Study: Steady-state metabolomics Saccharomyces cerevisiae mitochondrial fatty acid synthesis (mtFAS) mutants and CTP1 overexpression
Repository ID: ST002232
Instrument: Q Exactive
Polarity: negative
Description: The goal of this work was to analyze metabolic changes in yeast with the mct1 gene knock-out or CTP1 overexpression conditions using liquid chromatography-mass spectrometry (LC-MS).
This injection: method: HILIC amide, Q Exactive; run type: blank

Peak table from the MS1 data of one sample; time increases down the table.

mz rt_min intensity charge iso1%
134.060 4.20 3.6e6 - -
187.074 4.20 3.4e6 - -
204.089 4.20 3.4e6 - -
148.063 4.20 3.3e6 - -
185.047 4.20 3.0e6 - -
251.105 4.20 2.9e6 - -
201.089 4.20 2.9e6 - -
229.084 4.20 2.9e6 - -
255.100 4.20 2.8e6 - -
132.061 4.20 2.7e6 - -
253.084 4.20 2.4e6 - -
249.089 4.20 2.4e6 - -
240.100 4.20 2.3e6 - -
242.105 4.20 2.1e6 - -
278.116 4.20 2.1e6 - -
227.069 4.20 2.0e6 - -
215.105 4.20 1.9e6 - -
293.127 4.20 1.9e6 - -
253.121 4.20 1.9e6 - -
176.058 4.20 1.9e6 - -
305.127 4.20 1.8e6 - -
279.111 4.20 1.8e6 - -
160.071 4.20 1.8e6 - -
215.094 4.20 1.6e6 - -
226.110 4.20 1.6e6 - -
134.040 4.20 1.6e6 - -
199.082 4.20 1.6e6 - -
268.095 4.20 1.6e6 - -
230.068 4.20 1.6e6 - -
218.068 4.20 1.6e6 - -
215.069 4.20 1.5e6 - -
194.047 4.20 1.5e6 - -
120.061 4.20 1.5e6 - -
165.042 4.20 1.5e6 - -
280.131 4.20 1.4e6 - -
263.105 4.20 1.4e6 - -
94.005 4.20 1.4e6 - -
270.111 4.20 1.3e6 - -
265.120 4.20 1.3e6 - -
290.116 4.20 1.3e6 - -
174.031 4.20 1.3e6 - -
164.066 4.20 1.2e6 - -
268.131 4.20 1.2e6 - -
209.058 4.20 1.2e6 - -
296.126 4.20 1.2e6 - -
204.053 4.20 1.2e6 - -
113.000 4.20 1.2e6 - -
292.131 4.20 1.1e6 - -
251.068 4.20 1.1e6 - -
186.086 4.20 1.1e6 - -
258.099 4.20 1.0e6 - -
344.137 4.20 9.9e5 - -
134.047 4.20 9.8e5 - -
242.068 4.20 9.8e5 - -
238.110 4.20 9.6e5 - -
205.073 4.20 5.1e6 1 11
107.038 4.20 4.7e6 - -
104.026 4.20 3.8e6 - -
160.063 4.20 3.4e6 - -
84.029 4.20 2.3e6 - -
138.031 4.20 2.2e6 - -
77.014 4.20 2.2e6 - -
156.032 4.20 1.6e6 - -
134.056 4.20 1.5e6 - -
103.031 4.20 1.4e6 - -
135.040 4.20 1.3e6 - -
183.031 4.20 1.3e6 - -
160.015 4.20 1.0e6 - -
211.063 4.20 1.0e6 - -
75.009 4.21 9.7e5 - -
106.038 4.23 3.7e6 - -
250.084 4.23 2.7e6 - -
291.111 4.23 2.1e6 - -
121.056 4.23 1.7e6 - -
224.058 4.23 1.6e6 - -
180.032 4.23 1.2e6 - -
321.121 4.23 1.1e6 - -
253.103 4.23 1.1e6 - -
256.095 4.23 9.8e5 - -
168.032 4.23 1.5e6 - -
124.015 4.24 2.9e6 - -
241.121 4.24 1.5e6 - -
332.137 4.24 1.1e6 - -
279.100 4.24 9.6e5 - -
292.095 4.25 9.7e5 - -
103.018 4.25 1.1e6 - -
106.038 4.27 6.4e6 - -
106.045 4.27 4.3e6 - -
106.036 4.27 2.0e6 - -
106.047 4.27 1.5e6 - -
133.016 4.28 1.6e6 - -
103.018 4.28 1.4e6 - -
107.013 4.28 1.0e6 - -
82.030 4.31 5.5e6 - -
81.046 4.31 3.9e6 - -
141.021 4.31 3.4e6 - -
197.058 4.31 2.6e6 - -
262.084 4.31 1.5e6 - -
117.021 4.33 5.3e6 - -
124.015 4.33 2.8e6 - -
114.010 4.33 1.8e6 - -
168.032 4.33 1.7e6 - -
103.018 4.33 1.5e6 - -
183.031 4.33 1.4e6 - -
118.045 4.33 1.2e6 - -
169.040 4.33 1.1e6 - -
145.016 4.34 2.2e6 - -
108.034 4.34 1.2e6 - -
82.030 4.34 5.4e6 - -
129.034 4.34 2.2e6 - -
106.005 4.34 1.4e6 - -
81.046 4.34 2.9e6 - -
101.000 4.34 9.8e5 - -
121.028 4.35 3.3e6 - -
106.037 4.38 3.0e6 - -
81.046 4.38 2.8e6 - -
132.061 4.38 2.1e6 - -
103.018 4.38 1.5e6 - -
106.035 4.38 1.2e6 - -
282.111 4.38 1.5e6 - -
280.131 4.38 1.3e6 - -
124.015 4.39 2.9e6 - -
101.000 4.39 1.7e6 - -
106.005 4.39 1.4e6 - -
168.032 4.39 1.3e6 - -
142.016 4.39 1.2e6 - -
290.116 4.39 1.1e6 - -
157.016 4.39 9.7e5 - -
106.045 4.41 5.5e6 - -
97.005 4.41 2.9e6 - -
77.014 4.41 2.3e6 - -
122.056 4.41 2.3e6 - -
121.056 4.41 2.0e6 - -
106.036 4.41 1.9e6 - -
103.018 4.41 1.4e6 - -
92.029 4.41 1.0e6 - -
106.038 4.42 5.8e6 - -
82.041 4.42 5.1e6 - -
106.046 4.42 2.6e6 - -
283.264 4.44 1.6e6 - -
135.971 4.44 1.3e6 - -
174.042 4.45 2.5e6 - -
107.038 4.46 6.3e6 - -
91.034 4.47 1.6e6 - -
82.030 4.48 5.7e6 - -
82.041 4.48 4.4e6 - -
253.103 4.48 1.0e6 - -
108.021 4.49 4.7e6 - -
141.021 4.49 4.4e6 - -
135.031 4.49 4.0e6 - -
102.010 4.49 3.4e6 - -
118.005 4.49 3.4e6 - -
144.044 4.49 3.1e6 - -
124.015 4.49 2.9e6 - -
145.016 4.49 2.5e6 - -
197.058 4.49 2.3e6 - -
221.058 4.49 1.4e6 - -
103.018 4.49 1.3e6 - -
94.005 4.49 1.2e6 - -
170.047 4.49 5.7e6 - -
117.021 4.49 5.6e6 - -
82.041 4.49 4.9e6 - -
121.028 4.49 3.6e6 - -
238.085 4.49 3.5e6 - -
132.021 4.49 3.3e6 - -
146.047 4.49 3.0e6 - -
144.021 4.49 2.8e6 - -
106.037 4.49 2.4e6 - -
156.032 4.49 2.3e6 - -
198.042 4.49 2.0e6 - -
114.010 4.49 1.9e6 - -
291.111 4.49 1.8e6 - -
130.029 4.49 1.7e6 - -
140.026 4.49 1.6e6 - -
194.047 4.49 1.5e6 - -
209.058 4.49 1.5e6 - -
120.044 4.49 1.4e6 - -
144.032 4.49 1.1e6 - -
184.027 4.49 9.7e5 - -
236.069 4.49 9.4e5 - -
117.021 4.51 6.2e6 - -
108.040 4.51 4.7e6 - -
141.021 4.51 4.6e6 - -
118.005 4.51 2.6e6 - -
133.016 4.51 2.2e6 - -
103.018 4.51 2.0e6 - -
106.005 4.51 1.8e6 - -
168.032 4.51 1.8e6 - -
118.045 4.51 1.5e6 - -
106.049 4.51 1.2e6 - -
124.015 4.52 2.8e6 - -
93.013 4.52 1.0e6 - -
108.021 4.52 5.7e6 - -
97.005 4.52 2.7e6 - -
118.045 4.54 1.1e6 - -
81.046 4.54 3.7e6 - -
94.005 4.54 1.4e6 - -
108.034 4.55 1.4e6 - -
103.018 4.55 1.2e6 - -
82.041 4.55 5.6e6 - -
